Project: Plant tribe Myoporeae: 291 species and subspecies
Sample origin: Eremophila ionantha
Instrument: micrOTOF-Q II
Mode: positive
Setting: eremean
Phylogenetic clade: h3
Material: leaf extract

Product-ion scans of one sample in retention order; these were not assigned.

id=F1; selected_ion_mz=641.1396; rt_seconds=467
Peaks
(177.055, 10000)
(178.057, 1252)
(339.107, 1202)
(303.048, 1083)
(321.095, 691)
END

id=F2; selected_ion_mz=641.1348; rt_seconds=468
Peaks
(177.055, 10000)
(303.050, 1652)
(178.056, 1251)
(339.106, 895)
(321.093, 682)
(145.029, 624)
(163.037, 303)
END

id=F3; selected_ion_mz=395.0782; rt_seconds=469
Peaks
(177.057, 10000)
(145.027, 3088)
(107.050, 1189)
(127.033, 966)
(178.059, 748)
(201.035, 716)
(149.058, 492)
(125.012, 473)
(146.029, 390)
(155.045, 377)
(183.014, 339)
(117.041, 332)
(201.071, 313)
END

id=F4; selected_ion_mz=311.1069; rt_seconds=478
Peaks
(131.050, 10000)
(149.060, 4402)
(103.054, 4092)
(132.050, 1464)
(85.032, 1207)
(81.032, 972)
(69.038, 951)
(97.030, 705)
(150.061, 705)
(91.039, 662)
(109.028, 555)
END

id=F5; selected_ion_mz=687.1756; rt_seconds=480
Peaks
(163.039, 10000)
(164.044, 1126)
(181.050, 547)
(345.101, 502)
(165.054, 444)
(147.090, 431)
(145.028, 360)
(183.065, 334)
(325.094, 334)
(147.046, 322)
(525.124, 322)
END

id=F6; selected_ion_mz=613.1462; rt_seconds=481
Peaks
(163.038, 10000)
(181.049, 1593)
(307.082, 1116)
(164.044, 931)
(325.091, 901)
(325.158, 724)
(137.141, 462)
(165.039, 462)
(163.116, 454)
(289.075, 439)
(543.397, 400)
END

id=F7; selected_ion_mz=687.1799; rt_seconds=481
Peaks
(163.039, 10000)
(164.042, 1155)
(345.104, 1119)
(147.040, 698)
(165.049, 657)
(325.090, 557)
(327.083, 428)
END

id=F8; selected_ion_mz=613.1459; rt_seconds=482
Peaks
(163.039, 10000)
(325.094, 1562)
(181.049, 1168)
(164.045, 1034)
(307.084, 577)
(326.103, 308)
END

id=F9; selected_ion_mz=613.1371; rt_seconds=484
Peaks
(163.039, 10000)
(164.044, 1523)
(307.084, 1523)
(325.094, 1281)
(181.045, 544)
(326.094, 449)
(145.030, 412)
(289.071, 390)
(331.812, 375)
(331.104, 360)
(427.147, 360)
END

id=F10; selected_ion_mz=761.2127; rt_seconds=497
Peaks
(463.124, 10000)
(301.072, 5703)
(437.120, 5635)
(464.125, 3267)
(327.083, 2158)
(438.121, 1245)
(465.118, 1152)
(438.168, 934)
(599.207, 768)
(625.307, 726)
(91.037, 716)
(302.073, 706)
(489.135, 695)
(694.626, 612)
END

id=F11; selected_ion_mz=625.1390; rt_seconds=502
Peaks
(177.054, 10000)
(339.112, 1868)
(287.052, 1582)
(178.056, 1011)
(321.104, 667)
(145.030, 542)
(288.045, 520)
(288.077, 498)
(340.113, 483)
(179.070, 447)
(163.035, 432)
(93.078, 417)
(307.235, 410)
END

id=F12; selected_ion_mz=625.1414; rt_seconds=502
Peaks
(177.055, 10000)
(287.057, 1725)
(178.056, 1635)
(321.094, 1166)
(339.105, 1086)
(127.032, 485)
(289.061, 443)
(145.025, 401)
(178.101, 343)
(163.033, 311)
END
